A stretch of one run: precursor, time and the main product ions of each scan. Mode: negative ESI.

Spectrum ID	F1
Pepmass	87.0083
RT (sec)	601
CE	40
pico m/z 60.351, int. 6 | pico m/z 87.008, int. 100

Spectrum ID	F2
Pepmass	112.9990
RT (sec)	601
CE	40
pico m/z 68.995, int. 100

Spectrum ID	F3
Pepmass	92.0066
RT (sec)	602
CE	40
pico m/z 65.014, int. 100

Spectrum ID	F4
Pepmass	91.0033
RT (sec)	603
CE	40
pico m/z 65.014, int. 100 | pico m/z 70.676, int. 76 | pico m/z 83.569, int. 76

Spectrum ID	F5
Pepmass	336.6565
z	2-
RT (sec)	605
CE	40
pico m/z 50.462, int. 63 | pico m/z 75.008, int. 100 | pico m/z 87.495, int. 57
pico m/z 121.011, int. 64 | pico m/z 131.210, int. 64 | pico m/z 150.913, int. 60
pico m/z 243.572, int. 61 | pico m/z 598.365, int. 67

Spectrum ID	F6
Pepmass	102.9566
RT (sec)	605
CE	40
pico m/z 59.013, int. 100 | pico m/z 61.988, int. 12 | pico m/z 63.558, int. 11
pico m/z 65.653, int. 11 | pico m/z 71.172, int. 11 | pico m/z 74.961, int. 55
pico m/z 75.501, int. 12 | pico m/z 83.821, int. 10 | pico m/z 85.479, int. 9
pico m/z 96.790, int. 12

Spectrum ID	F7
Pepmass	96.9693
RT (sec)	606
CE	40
pico m/z 78.959, int. 100 | pico m/z 96.969, int. 17

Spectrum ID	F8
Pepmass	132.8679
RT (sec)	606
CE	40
pico m/z 82.982, int. 2 | pico m/z 91.030, int. 3 | pico m/z 96.970, int. 4
pico m/z 106.041, int. 2 | pico m/z 132.868, int. 100

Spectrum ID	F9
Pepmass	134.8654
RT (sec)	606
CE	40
pico m/z 65.014, int. 3 | pico m/z 67.529, int. 2 | pico m/z 77.587, int. 2
pico m/z 83.371, int. 1 | pico m/z 90.510, int. 1 | pico m/z 106.040, int. 2
pico m/z 132.393, int. 2 | pico m/z 134.866, int. 100

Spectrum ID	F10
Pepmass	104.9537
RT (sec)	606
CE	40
pico m/z 56.158, int. 87 | pico m/z 59.317, int. 85 | pico m/z 60.417, int. 100
pico m/z 71.855, int. 97 | pico m/z 72.065, int. 92

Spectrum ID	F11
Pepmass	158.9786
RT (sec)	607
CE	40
pico m/z 86.993, int. 6 | pico m/z 102.988, int. 100 | pico m/z 106.041, int. 4
pico m/z 120.834, int. 5 | pico m/z 130.984, int. 87 | pico m/z 131.985, int. 6

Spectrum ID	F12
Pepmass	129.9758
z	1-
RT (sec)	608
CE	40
pico m/z 61.988, int. 100

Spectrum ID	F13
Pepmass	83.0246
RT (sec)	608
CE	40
pico m/z 68.001, int. 1 | pico m/z 83.025, int. 100

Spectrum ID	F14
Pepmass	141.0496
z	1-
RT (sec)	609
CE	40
pico m/z 97.060, int. 100 | pico m/z 141.050, int. 26

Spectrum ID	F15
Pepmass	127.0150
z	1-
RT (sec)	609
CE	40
pico m/z 58.029, int. 75 | pico m/z 72.969, int. 64 | pico m/z 82.946, int. 86
pico m/z 127.016, int. 100

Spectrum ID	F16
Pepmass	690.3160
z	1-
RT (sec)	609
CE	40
pico m/z 64.003, int. 12 | pico m/z 79.957, int. 15 | pico m/z 256.243, int. 13
pico m/z 287.120, int. 14 | pico m/z 437.416, int. 14 | pico m/z 514.283, int. 100

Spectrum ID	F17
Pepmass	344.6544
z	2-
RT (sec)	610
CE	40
pico m/z 51.227, int. 77 | pico m/z 60.381, int. 71 | pico m/z 67.356, int. 64
pico m/z 75.009, int. 97 | pico m/z 97.526, int. 71 | pico m/z 104.848, int. 70
pico m/z 124.007, int. 75 | pico m/z 180.765, int. 100 | pico m/z 514.278, int. 82

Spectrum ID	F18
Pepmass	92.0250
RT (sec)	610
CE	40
pico m/z 65.014, int. 100 | pico m/z 92.025, int. 58

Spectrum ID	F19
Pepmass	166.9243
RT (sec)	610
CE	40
pico m/z 59.717, int. 10 | pico m/z 62.350, int. 9 | pico m/z 73.792, int. 10
pico m/z 110.935, int. 43 | pico m/z 113.938, int. 10 | pico m/z 117.506, int. 9
pico m/z 138.930, int. 100

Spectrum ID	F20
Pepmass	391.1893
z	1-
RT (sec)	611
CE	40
pico m/z 78.959, int. 100 | pico m/z 96.970, int. 12 | pico m/z 196.225, int. 7
pico m/z 226.934, int. 7 | pico m/z 291.180, int. 6 | pico m/z 378.373, int. 7
pico m/z 391.190, int. 13

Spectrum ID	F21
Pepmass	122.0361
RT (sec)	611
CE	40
pico m/z 61.988, int. 100 | pico m/z 67.030, int. 13 | pico m/z 82.017, int. 16
pico m/z 95.025, int. 17 | pico m/z 122.035, int. 13

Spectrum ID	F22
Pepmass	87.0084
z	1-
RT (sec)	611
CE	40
pico m/z 53.203, int. 7 | pico m/z 56.460, int. 9 | pico m/z 62.777, int. 8
pico m/z 69.450, int. 8 | pico m/z 70.788, int. 7 | pico m/z 71.161, int. 7
pico m/z 72.797, int. 6 | pico m/z 75.020, int. 8 | pico m/z 87.008, int. 100

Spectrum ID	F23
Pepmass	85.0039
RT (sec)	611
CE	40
pico m/z 57.993, int. 5 | pico m/z 85.004, int. 100

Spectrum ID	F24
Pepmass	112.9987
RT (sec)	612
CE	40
pico m/z 68.995, int. 100

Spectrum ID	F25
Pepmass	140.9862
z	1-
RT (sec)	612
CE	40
pico m/z 83.025, int. 5 | pico m/z 97.060, int. 100

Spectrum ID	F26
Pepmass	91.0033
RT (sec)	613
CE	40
pico m/z 58.018, int. 91 | pico m/z 59.794, int. 88 | pico m/z 65.422, int. 94
pico m/z 75.999, int. 95 | pico m/z 82.418, int. 93 | pico m/z 87.538, int. 100

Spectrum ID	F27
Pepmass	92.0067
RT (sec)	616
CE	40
pico m/z 65.014, int. 100

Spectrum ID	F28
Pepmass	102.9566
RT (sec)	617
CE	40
pico m/z 59.013, int. 100 | pico m/z 69.980, int. 14 | pico m/z 74.961, int. 65
pico m/z 79.056, int. 12

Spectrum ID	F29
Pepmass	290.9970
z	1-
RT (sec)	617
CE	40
pico m/z 211.041, int. 100 | pico m/z 290.997, int. 4

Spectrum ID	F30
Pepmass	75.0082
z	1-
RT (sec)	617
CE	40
pico m/z 57.312, int. 2 | pico m/z 60.722, int. 2 | pico m/z 72.992, int. 3
pico m/z 75.008, int. 100

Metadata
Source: Canis lupus familiaris
Instrument: Thermo Q Exactive Orbitrap
Study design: Serum metabolomes of diabetic dogs were compared with breed-matched healthy control dogs to test whether they resemble human type 1 diabetes. Untargeted LC-MS was run in positive and negative ion modes.
Sample: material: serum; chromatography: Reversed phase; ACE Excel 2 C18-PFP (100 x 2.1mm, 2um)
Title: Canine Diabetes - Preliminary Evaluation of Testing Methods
